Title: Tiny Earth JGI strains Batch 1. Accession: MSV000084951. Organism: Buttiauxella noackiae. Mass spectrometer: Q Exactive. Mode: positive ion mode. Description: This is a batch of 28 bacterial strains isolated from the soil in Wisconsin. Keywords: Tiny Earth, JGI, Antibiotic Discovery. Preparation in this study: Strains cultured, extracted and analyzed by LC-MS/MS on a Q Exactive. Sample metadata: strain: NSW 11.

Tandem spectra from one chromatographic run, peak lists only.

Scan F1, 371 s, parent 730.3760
> 50 % | 70.0675
20–50 % | 84.0833; 110.0742; 244.1349
5–20 % | 72.0832; 86.0990; 120.0839; 129.1055; 136.0790; 147.0800; 169.1376; 183.1537; 197.1333; 217.1235; 217.1389; 226.1239; 233.1339; 244.1709; 245.1190; 245.1372; 261.1293; 314.1782
≤ 5 % | 84.0469; 101.0738; 115.0896; 203.1074

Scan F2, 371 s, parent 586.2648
> 50 % | 70.0674
20–50 % | 84.0833; 110.0741; 129.1054; 244.1347
5–20 % | 72.0831; 86.0989; 104.0556; 136.0789; 147.0798; 169.1375; 183.1535; 197.1331; 217.1232; 229.1599; 244.1707; 247.1166; 314.1779
≤ 5 % | 71.0708; 84.0469; 120.0838

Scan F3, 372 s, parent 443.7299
> 50 % | 70.0674
20–50 % | 84.0832; 110.0741; 129.1053; 136.0788; 244.1345
5–20 % | 72.0830; 84.0468; 86.0989; 101.0736; 120.0837; 147.0797; 217.1231; 229.1597; 244.1706; 314.1775
≤ 5 % | 71.0707; 104.0555; 116.0735; 183.1534

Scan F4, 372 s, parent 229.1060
> 50 % | 70.0674; 181.1013
20–50 % | 116.0735; 197.1330
5–20 % | 72.0831; 84.0833; 86.0989; 104.0556; 110.0741; 125.0740; 129.1054; 136.0789; 147.1162; 169.1375; 182.1048; 229.1056
≤ 5 % | 98.9780; 120.0837; 153.1058; 226.1334

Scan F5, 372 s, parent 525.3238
> 50 % | 70.0674
20–50 % | 84.0832; 110.0741; 129.1053; 244.1346
5–20 % | 72.0831; 86.0989; 120.0837; 136.0789; 147.0798; 147.1162; 183.1534; 217.1232; 217.1384; 229.1598; 244.1708; 247.1164; 314.1777
≤ 5 % | 71.0707; 84.0469; 104.0556; 197.1330; 226.1601

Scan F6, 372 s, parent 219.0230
> 50 % | 70.0673; 181.1009
20–50 % | 84.0831; 197.1325
5–20 % | 56.0514; 72.0829; 86.0987; 98.9778; 110.0739; 116.0733; 125.0737; 129.1051; 136.0786; 147.1159; 153.1055; 169.1371; 182.1044
≤ 5 % | 84.0467; 104.0554; 120.0835; 130.0891

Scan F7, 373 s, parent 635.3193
> 50 % | 70.0674
20–50 % | 84.0833; 110.0742; 244.1347
5–20 % | 72.0831; 86.0989; 104.0556; 129.1054; 136.0789; 147.0798; 169.1375; 197.1331; 217.1232; 229.1599; 247.1165; 314.1779
≤ 5 % | 71.0708; 84.0469; 120.0838; 183.1535; 185.0964; 203.1073; 226.1237; 233.1337; 244.1706; 261.1292

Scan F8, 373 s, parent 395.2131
> 50 % | 70.0672
20–50 % | 84.0830; 110.0738
5–20 % | 56.0514; 72.0828; 84.0467; 86.0987; 120.0834; 129.1050; 130.0890; 136.0785; 147.1158; 229.1591; 244.1340; 244.1702
≤ 5 % | 61.0126; 71.0705; 104.0553; 116.0732; 314.1768

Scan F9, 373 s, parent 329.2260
> 50 % | 70.0672
20–50 % | 84.0829; 110.0737; 129.1049
5–20 % | 56.0513; 61.0126; 72.0828; 84.0466; 86.0986; 104.0553; 116.0731; 120.0833; 130.0889; 136.0784; 147.1156; 229.1589; 244.1338; 244.1699
≤ 5 % | 71.0705; 115.0891; 217.1377

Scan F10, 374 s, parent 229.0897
> 50 % | 181.1016
20–50 % | 70.0675
5–20 % | 72.0832; 84.0833; 86.0990; 110.0743; 116.0737; 125.0742; 129.1055; 136.0791; 153.1059; 182.1051; 197.1332
≤ 5 % | 104.0558; 147.1163

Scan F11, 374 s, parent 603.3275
> 50 % | 70.0674
20–50 % | 84.0833; 110.0742; 129.1054; 244.1347
5–20 % | 72.0831; 86.0990; 104.0556; 120.0838; 136.0789; 147.0798; 183.1535; 217.1233; 229.1599; 247.1166; 314.1779
≤ 5 % | 71.0708; 84.0469; 101.0737; 116.0736; 169.1375; 197.1331; 226.1238; 233.1337; 244.1707

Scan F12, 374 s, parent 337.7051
> 50 % | 70.0673
20–50 % | 84.0831; 110.0739
5–20 % | 56.0515; 61.0127; 72.0829; 84.0468; 86.0988; 104.0554; 116.0733; 120.0835; 129.1051; 130.0891; 136.0786; 147.1159; 229.1592; 244.1703
≤ 5 % | 71.0706

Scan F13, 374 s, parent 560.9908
> 50 % | 70.0674
20–50 % | 84.0832; 110.0741; 129.1053; 229.1597; 244.1346
5–20 % | 72.0831; 86.0989; 104.0556; 120.0837; 136.0788; 147.0798; 147.1161; 183.1534; 217.1231; 217.1384; 244.1708; 314.1777
≤ 5 % | 71.0707; 84.0468; 226.1600

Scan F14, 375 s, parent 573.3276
> 50 % | 70.0674
20–50 % | 84.0833; 110.0742; 129.1054; 244.1347; 314.1779
5–20 % | 72.0831; 86.0990; 104.0556; 120.0838; 136.0789; 147.0798; 183.1535; 217.1234; 229.1599; 244.1709
≤ 5 % | 71.0708; 84.0469; 116.0736; 211.1490; 247.1165

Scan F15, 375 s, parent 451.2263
> 50 % | 70.0674
20–50 % | 84.0832; 110.0741; 129.1053; 229.1597
5–20 % | 72.0830; 84.0468; 86.0989; 101.0736; 104.0556; 120.0837; 136.0788; 147.0797; 183.1534; 217.1232; 244.1345; 244.1707; 314.1776
≤ 5 % | 71.0707; 116.0735

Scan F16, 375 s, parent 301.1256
> 50 % | 70.0672
20–50 % | 84.0830; 110.0738; 129.1049
5–20 % | 56.0514; 72.0828; 84.0466; 86.0986; 104.0553; 116.0732; 120.0834; 130.0890; 136.0784; 147.1157; 217.1379; 229.1591; 244.1340; 244.1701
≤ 5 % | 61.0126; 71.0705; 115.0891; 226.1593

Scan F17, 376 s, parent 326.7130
> 50 % | 70.0672
20–50 % | 84.0830; 110.0738; 129.1050
5–20 % | 56.0514; 72.0829; 84.0467; 86.0987; 104.0553; 116.0732; 120.0835; 130.0890; 136.0785; 147.1158; 229.1592; 244.1340; 244.1702
≤ 5 % | 61.0126; 71.0706; 115.0892; 217.1380; 314.1768

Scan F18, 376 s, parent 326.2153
> 50 % | 70.0672
20–50 % | 84.0830; 110.0738; 129.1049
5–20 % | 56.0514; 72.0828; 84.0467; 86.0986; 104.0553; 116.0732; 120.0834; 130.0890; 136.0784; 147.1157; 229.1591; 244.1339; 244.1701
≤ 5 % | 61.0126; 71.0705; 115.0892; 217.1378; 314.1766

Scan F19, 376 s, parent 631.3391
> 50 % | 70.0675
20–50 % | 244.1348
5–20 % | 72.0831; 84.0833; 86.0990; 104.0557; 110.0742; 120.0839; 129.1055; 136.0790; 147.0799; 183.1536; 217.1233; 229.1600; 314.1779
≤ 5 % | 71.0708; 84.0469; 203.1074; 226.1238; 244.1708

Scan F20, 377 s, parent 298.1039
> 50 % | 70.0672
20–50 % | 84.0830; 86.0987; 110.0738; 129.1050
5–20 % | 56.0514; 72.0829; 84.0467; 104.0553; 116.0732; 120.0834; 130.0890; 136.0785; 147.1158; 169.0795; 217.1379; 229.1592; 244.1341; 244.1702
≤ 5 % | 61.0126; 71.0706; 115.0892; 136.0647; 226.1594

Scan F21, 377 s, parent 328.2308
> 50 % | 70.0673
20–50 % | 84.0831; 110.0739; 129.1051
5–20 % | 56.0514; 61.0127; 72.0829; 84.0467; 86.0987; 104.0554; 116.0733; 120.0835; 130.0891; 136.0786; 147.1159; 169.0796; 217.1380; 229.1593; 244.1342; 244.1704
≤ 5 % | 71.0706; 115.0893; 226.1595; 314.1770

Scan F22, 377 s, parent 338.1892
> 50 % | 70.0675
20–50 % | 84.0834; 110.0743; 129.1055
5–20 % | 56.0516; 72.0832; 84.0470; 86.0990; 104.0558; 116.0737; 120.0839; 130.0895; 136.0790; 147.1163; 169.0801; 217.1387; 229.1601; 244.1349; 244.1712; 314.1783
≤ 5 % | 61.0129; 71.0708; 115.0896; 226.1603

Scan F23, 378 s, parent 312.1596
> 50 % | 70.0672
20–50 % | 84.0830; 110.0738; 129.1050
5–20 % | 56.0514; 72.0828; 84.0467; 86.0986; 104.0553; 116.0732; 120.0834; 130.0890; 136.0784; 147.1158; 169.0795; 217.1379; 229.1591; 244.1339; 244.1701
≤ 5 % | 61.0126; 71.0705; 115.0892; 226.1593

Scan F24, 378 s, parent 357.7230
> 50 % | 70.0673
20–50 % | 84.0831; 110.0739; 129.1051
5–20 % | 56.0515; 61.0127; 72.0829; 84.0468; 86.0988; 104.0554; 116.0733; 120.0836; 130.0891; 136.0786; 147.1159; 229.1593; 244.1342; 244.1704
≤ 5 % | 71.0706; 115.0893; 314.1770

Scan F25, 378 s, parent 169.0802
> 50 % | 98.9778
20–50 % | 70.0672; 116.0732
5–20 % | 72.0829; 84.0830; 86.0987; 110.0738; 116.9885; 129.1050; 132.9611; 136.0785; 149.0264; 158.9998; 163.0215; 169.0796
≤ 5 % | 101.0108; 104.0553; 120.0834; 125.0736; 147.1158

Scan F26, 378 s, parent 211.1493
> 50 % | 181.1006
20–50 % | 70.0672
5–20 % | 72.0828; 84.0830; 86.0986; 98.9777; 110.0738; 116.0731; 125.0736; 129.1049; 182.1042; 197.1323
≤ 5 % | 132.9610; 136.0784

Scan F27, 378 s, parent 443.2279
> 50 % | 70.0674
20–50 % | 84.0832; 110.0740; 129.1052; 229.1596
5–20 % | 72.0830; 84.0468; 86.0988; 101.0736; 104.0555; 120.0837; 136.0788; 147.0797; 183.1533; 217.1230; 244.1345; 244.1706; 314.1775
≤ 5 % | 71.0707; 116.0734

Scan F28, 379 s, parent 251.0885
> 50 % | 70.0672; 181.1008
20–50 % | 84.0830; 86.0987; 116.0732; 129.1050
5–20 % | 56.0514; 72.0829; 84.0467; 104.0553; 110.0738; 120.0835; 125.0737; 136.0785; 147.1158; 169.0795; 182.1044; 229.1050; 229.1592; 244.1340; 244.1702
≤ 5 % | 115.0892; 130.0890; 217.1379; 226.1594

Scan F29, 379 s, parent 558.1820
> 50 % | 70.0674
20–50 % | 84.0833; 110.0741; 129.1054; 229.1598; 244.1347
5–20 % | 72.0831; 86.0989; 104.0556; 120.0838; 136.0789; 147.0798; 183.1535; 217.1233; 217.1385; 226.1237; 244.1709; 314.1779
≤ 5 % | 71.0708; 84.0469; 147.1162

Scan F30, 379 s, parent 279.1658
> 50 % | 70.0673
20–50 % | 84.0831; 86.0988; 110.0739; 129.1051
5–20 % | 56.0515; 72.0829; 84.0468; 104.0554; 116.0733; 120.0836; 130.0892; 136.0787; 147.1160; 169.0797; 217.1381; 229.1594; 244.1343; 244.1705
≤ 5 % | 71.0706; 115.0893; 183.1532; 226.1597

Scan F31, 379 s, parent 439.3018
> 50 % | 70.0674
20–50 % | 84.0832; 86.0988; 110.0740; 129.1052; 229.1596; 244.1344
5–20 % | 72.0830; 84.0468; 101.0736; 104.0555; 116.0734; 120.0837; 136.0788; 147.0797; 183.1533; 217.1231; 244.1706; 314.1776
≤ 5 % | 71.0707; 115.0894; 147.1161; 217.1384; 226.1235

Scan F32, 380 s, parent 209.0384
> 50 % | 181.1008
20–50 % | 70.0672
5–20 % | 72.0829; 84.0830; 86.0987; 98.9778; 110.0738; 116.0732; 125.0737; 129.1050; 182.1043; 197.1324
≤ 5 % | 132.9611

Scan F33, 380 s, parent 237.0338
> 50 % | 70.0672; 181.1008
5–20 % | 72.0829; 84.0830; 86.0987; 104.0553; 110.0738; 116.0732; 120.0835; 125.0737; 129.1050; 136.0785; 147.1158; 182.1044; 197.1325; 229.1050; 229.1591
≤ 5 % | 56.0514; 84.0467; 169.0796; 211.1483

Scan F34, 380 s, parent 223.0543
> 50 % | 70.0673; 181.1009
20–50 % | 86.0987
5–20 % | 72.0829; 84.0831; 98.9778; 104.0554; 110.0739; 116.0733; 120.0835; 129.1051; 136.0786; 147.1158; 182.1044; 197.1325
≤ 5 % | 56.0514; 84.0467; 125.0737; 132.9611; 169.0796

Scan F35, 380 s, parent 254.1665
> 50 % | 70.0673; 181.1009
20–50 % | 84.0831; 86.0987; 110.0739; 116.0733; 129.1051
5–20 % | 56.0514; 72.0829; 84.0467; 104.0554; 120.0835; 125.0737; 136.0786; 147.1159; 169.0796; 182.1044; 229.1592; 244.1341; 244.1703
≤ 5 % | 115.0893; 130.0891; 143.1209; 217.1380; 229.1051

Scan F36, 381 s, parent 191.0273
> 50 % | 181.1006
20–50 % | 70.0672; 98.9777
5–20 % | 72.0828; 84.0830; 86.0986; 116.0731; 129.1049; 132.9609; 182.1041
≤ 5 % | 116.9884; 169.0794

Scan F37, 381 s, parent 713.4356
> 50 % | 70.0675
20–50 % | 244.1349
5–20 % | 72.0832; 84.0833; 86.0990; 110.0742; 129.1055; 136.0790; 147.0799; 203.1075; 217.1235; 217.1388; 226.1239; 233.1339; 244.1709; 245.1372; 314.1782
≤ 5 % | 115.0896; 120.0839; 169.1376; 183.1537; 227.1080; 229.1600; 245.1189

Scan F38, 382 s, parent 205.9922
> 50 % | 181.1006
20–50 % | 70.0672
5–20 % | 72.0828; 84.0830; 86.0986; 98.9777; 116.0732; 125.0736; 129.1049; 182.1042; 197.1323

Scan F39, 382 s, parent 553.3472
> 50 % | 70.0674
20–50 % | 244.1347
5–20 % | 72.0831; 84.0833; 86.0990; 110.0742; 120.0838; 129.1054; 136.0789; 147.0799; 183.1535; 217.1233; 226.1238; 229.1599; 244.1709; 314.1779
≤ 5 % | 71.0708; 84.0469; 104.0556; 147.1162; 217.1386

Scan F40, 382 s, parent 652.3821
> 50 % | 70.0675
20–50 % | 244.1348
5–20 % | 72.0832; 84.0833; 86.0990; 110.0742; 120.0839; 129.1055; 136.0790; 147.0799; 183.1536; 203.1074; 217.1233; 226.1239; 244.1708; 314.1782
≤ 5 % | 71.0708; 101.0737; 115.0896; 197.1332; 217.1387; 229.1600; 230.1190; 233.1339; 245.1368
